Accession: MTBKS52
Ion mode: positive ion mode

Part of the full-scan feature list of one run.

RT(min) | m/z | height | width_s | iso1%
15.50 | 636.629 | 3.9e1 | 5 | -
15.50 | 560.522 | 3.8e1 | 4 | -
15.50 | 520.490 | 3.6e1 | 6 | -
15.50 | 549.515 | 3.6e1 | 6 | -
15.50 | 602.558 | 3.5e1 | 10 | 62
15.50 | 453.779 | 3.0e1 | 4 | -
15.50 | 140.963 | 2.3e1 | 5 | -
15.50 | 103.957 | 2.2e1 | 13 | -
15.50 | 665.674 | 2.0e1 | 4 | -
15.50 | 478.437 | 1.7e1 | 5 | -
15.50 | 668.642 | 1.6e1 | 5 | -
15.51 | 590.566 | 5.1e1 | 8 | -
15.51 | 618.601 | 3.5e1 | 3 | -
15.51 | 658.630 | 3.0e1 | 6 | -
15.51 | 563.538 | 2.9e1 | 6 | -
15.51 | 494.468 | 2.6e1 | 7 | -
15.51 | 605.578 | 2.3e1 | 3 | -
15.51 | 244.885 | 2.2e1 | 6 | -
15.51 | 656.625 | 1.8e1 | 2 | -
15.51 | 704.679 | 1.8e1 | 3 | -
15.51 | 509.496 | 1.8e1 | 9 | -
15.51 | 533.478 | 1.6e1 | 5 | -
15.51 | 657.592 | 1.1e1 | 5 | -
15.52 | 594.600 | 5.3e1 | 10 | -
15.52 | 624.647 | 3.4e1 | 3 | -
15.52 | 525.510 | 2.6e1 | 5 | -
15.52 | 547.499 | 2.0e1 | 3 | -
15.52 | 631.589 | 1.7e1 | 5 | -
15.52 | 585.497 | 1.5e1 | 4 | -
15.52 | 385.290 | 1.3e1 | 7 | -
15.53 | 596.609 | 5.0e1 | 15 | -
15.53 | 574.530 | 4.0e1 | 13 | -
15.53 | 541.543 | 2.3e1 | 4 | -
15.53 | 102.092 | 1.3e1 | 4 | -
15.53 | 593.572 | 2.8e1 | 3 | -
15.53 | 698.649 | 1.7e1 | 7 | -
15.54 | 540.549 | 5.0e1 | 13 | -
15.54 | 534.510 | 4.4e1 | 3 | -
15.54 | 586.537 | 2.8e1 | 8 | -
15.54 | 482.467 | 2.5e1 | 5 | -
15.54 | 497.480 | 2.3e1 | 5 | -
15.54 | 527.544 | 2.3e1 | 4 | -
15.55 | 554.564 | 5.5e1 | 18 | -
15.55 | 114.017 | 2.3e1 | 10 | -
15.55 | 528.409 | 1.7e1 | 4 | -
15.56 | 634.626 | 4.8e1 | 14 | -
15.56 | 622.635 | 4.5e1 | 5 | -
15.56 | 646.623 | 4.3e1 | 18 | -
15.56 | 581.580 | 3.4e1 | 13 | -
15.56 | 591.573 | 3.1e1 | 4 | -
15.56 | 183.965 | 1.4e1 | 3 | -
15.57 | 536.524 | 5.2e1 | 3 | -
15.57 | 648.646 | 4.3e1 | 11 | 60
15.57 | 596.602 | 4.1e1 | 12 | -
15.57 | 609.609 | 2.7e1 | 4 | -
15.57 | 480.441 | 2.2e1 | 4 | -
15.57 | 401.296 | 2.1e1 | 5 | -
15.57 | 617.585 | 1.9e1 | 5 | -
15.57 | 716.705 | 1.7e1 | 4 | -
15.58 | 636.642 | 4.4e1 | 6 | -
15.58 | 610.620 | 4.2e1 | 12 | -
15.58 | 526.537 | 4.1e1 | 4 | -
15.58 | 600.540 | 3.7e1 | 4 | -
15.58 | 688.672 | 2.9e1 | 5 | -
15.58 | 499.506 | 1.6e1 | 4 | -
15.59 | 563.522 | 2.9e1 | 5 | -
15.59 | 456.456 | 1.5e1 | 9 | -
15.59 | 136.024 | 1.5e1 | 8 | -
15.59 | 732.706 | 1.2e1 | 4 | -
15.59 | 112.968 | 1.1e1 | 6 | -
15.59 | 575.403 | 8.7e0 | 7 | -
15.60 | 607.592 | 3.1e1 | 3 | -
15.60 | 523.509 | 2.9e1 | 4 | -
15.60 | 623.632 | 2.7e1 | 10 | -
15.60 | 484.483 | 2.5e1 | 6 | -
15.60 | 653.679 | 1.8e1 | 7 | -
15.60 | 712.664 | 1.8e1 | 8 | -
15.60 | 117.960 | 1.8e1 | 8 | -
15.60 | 110.979 | 8.9e0 | 4 | -
15.61 | 616.572 | 3.8e1 | 9 | -
15.61 | 589.551 | 2.9e1 | 4 | -
15.61 | 138.979 | 2.6e1 | 6 | -
15.61 | 613.548 | 1.1e1 | 5 | -
15.62 | 609.601 | 3.0e1 | 8 | -
15.62 | 528.548 | 1.7e1 | 6 | -
15.62 | 521.486 | 1.4e1 | 5 | -
15.62 | 167.989 | 1.2e1 | 5 | -
15.63 | 507.273 | 4.6e1 | 5 | -
15.63 | 664.673 | 4.3e1 | 12 | -
15.63 | 565.544 | 4.2e1 | 4 | -
15.63 | 526.526 | 3.9e1 | 4 | -
15.63 | 644.611 | 3.5e1 | 12 | -
15.63 | 637.648 | 2.7e1 | 3 | -
15.63 | 478.446 | 1.7e1 | 3 | -
15.63 | 497.497 | 1.6e1 | 7 | -
15.64 | 560.523 | 4.1e1 | 13 | -
15.64 | 563.530 | 2.9e1 | 4 | -
15.64 | 146.985 | 2.5e1 | 4 | -
15.64 | 927.242 | 2.3e1 | 9 | -
15.64 | 504.450 | 1.9e1 | 3 | -
15.64 | 645.606 | 1.9e1 | 4 | -
15.64 | 492.449 | 1.6e1 | 4 | -
15.64 | 113.516 | 1.3e1 | 6 | -
15.64 | 568.582 | 5.1e1 | 6 | -
15.64 | 636.632 | 4.7e1 | 5 | -
15.64 | 558.490 | 2.0e1 | 4 | -
15.64 | 704.706 | 1.8e1 | 5 | -
15.64 | 244.887 | 1.7e1 | 4 | -
15.64 | 185.987 | 1.2e1 | 11 | -
15.64 | 156.987 | 1.1e1 | 4 | -
15.65 | 223.991 | 5.0e1 | 7 | -
15.65 | 588.545 | 4.6e1 | 11 | -
15.65 | 579.569 | 3.7e1 | 8 | -
15.65 | 146.979 | 3.3e1 | 9 | -
15.65 | 520.497 | 3.2e1 | 5 | -
15.65 | 508.485 | 3.0e1 | 5 | -
15.66 | 634.618 | 4.7e1 | 3 | -
15.66 | 630.590 | 4.0e1 | 8 | -
15.66 | 621.620 | 3.0e1 | 3 | -
15.66 | 668.616 | 2.6e1 | 5 | -
15.66 | 595.597 | 2.5e1 | 4 | -
15.66 | 509.481 | 2.0e1 | 4 | -
15.66 | 665.672 | 1.8e1 | 3 | -
15.66 | 751.517 | 1.2e1 | 4 | -
15.67 | 520.483 | 3.9e1 | 5 | -
15.67 | 539.531 | 3.6e1 | 5 | -
15.67 | 672.638 | 3.2e1 | 6 | -
15.67 | 541.203 | 1.3e1 | 6 | -
15.67 | 696.726 | 7.9e0 | 5 | -
15.68 | 618.600 | 4.9e1 | 6 | -
15.68 | 385.337 | 4.2e1 | 5 | -
15.68 | 614.564 | 3.3e1 | 5 | -
15.68 | 635.626 | 3.1e1 | 5 | -
15.68 | 532.484 | 2.8e1 | 6 | -
15.68 | 587.536 | 2.6e1 | 8 | -
15.68 | 100.959 | 2.6e1 | 9 | -
15.68 | 687.657 | 2.1e1 | 8 | -
15.69 | 624.629 | 4.6e1 | 10 | -
15.69 | 593.587 | 4.2e1 | 6 | -
15.69 | 557.480 | 1.6e1 | 4 | -
15.69 | 415.299 | 1.2e1 | 7 | -
15.69 | 555.569 | 3.4e1 | 3 | -
15.69 | 484.406 | 3.1e1 | 5 | -
15.69 | 724.673 | 1.6e1 | 4 | -
15.69 | 667.690 | 1.5e1 | 7 | -
15.69 | 685.640 | 1.1e1 | 5 | -
15.70 | 648.642 | 4.7e1 | 4 | -
15.70 | 223.987 | 4.5e1 | 4 | -
15.70 | 551.538 | 3.9e1 | 14 | -
15.70 | 453.784 | 3.3e1 | 7 | -
15.70 | 658.631 | 3.0e1 | 3 | -
15.70 | 561.520 | 2.6e1 | 6 | -
15.70 | 507.267 | 2.4e1 | 5 | -
15.70 | 101.970 | 1.0e1 | 4 | -
15.71 | 512.511 | 4.6e1 | 7 | -
15.71 | 591.569 | 4.1e1 | 9 | -
15.71 | 630.602 | 3.9e1 | 4 | -
15.71 | 506.469 | 2.7e1 | 6 | -
15.71 | 692.699 | 2.6e1 | 4 | -
15.72 | 535.501 | 3.0e1 | 10 | -
15.72 | 523.495 | 2.6e1 | 5 | -
15.72 | 545.484 | 1.1e1 | 4 | -
15.73 | 650.650 | 5.4e1 | 3 | -
15.73 | 245.880 | 3.7e1 | 6 | -
15.73 | 549.512 | 2.7e1 | 4 | -
15.73 | 702.682 | 1.5e1 | 6 | -
15.73 | 473.346 | 1.1e1 | 5 | -
15.73 | 105.959 | 7.1e0 | 4 | -
15.74 | 596.612 | 4.6e1 | 6 | -
15.74 | 498.501 | 3.4e1 | 7 | -
15.74 | 563.525 | 3.2e1 | 2 | -
15.74 | 621.610 | 3.2e1 | 7 | -
15.74 | 532.474 | 2.9e1 | 3 | -
15.74 | 357.258 | 2.0e1 | 5 | -
15.74 | 694.698 | 1.5e1 | 3 | -
15.75 | 546.502 | 3.9e1 | 26 | -
15.75 | 565.551 | 3.4e1 | 4 | -
15.75 | 165.989 | 3.1e1 | 10 | -
15.75 | 142.990 | 2.9e1 | 12 | -
15.75 | 453.793 | 2.4e1 | 7 | -
15.75 | 658.633 | 3.7e1 | 4 | -
15.75 | 480.457 | 2.3e1 | 5 | -
15.75 | 927.258 | 2.0e1 | 13 | -
15.76 | 674.654 | 3.7e1 | 7 | -
15.76 | 114.015 | 1.7e1 | 12 | -
15.76 | 673.652 | 1.6e1 | 3 | -
15.76 | 571.477 | 1.6e1 | 3 | -
15.77 | 662.664 | 4.6e1 | 6 | -
15.77 | 686.670 | 3.6e1 | 5 | -
15.77 | 549.505 | 2.8e1 | 5 | -
15.77 | 615.566 | 2.1e1 | 5 | -
15.77 | 117.963 | 1.6e1 | 7 | -
15.78 | 522.501 | 5.0e1 | 7 | -
15.78 | 616.573 | 4.9e1 | 5 | -
15.78 | 650.660 | 4.8e1 | 4 | -
15.78 | 646.633 | 4.3e1 | 5 | -
15.78 | 575.538 | 3.8e1 | 3 | -
15.78 | 102.503 | 8.1e0 | 6 | -
15.79 | 582.595 | 5.0e1 | 10 | -
15.79 | 581.585 | 3.8e1 | 7 | -
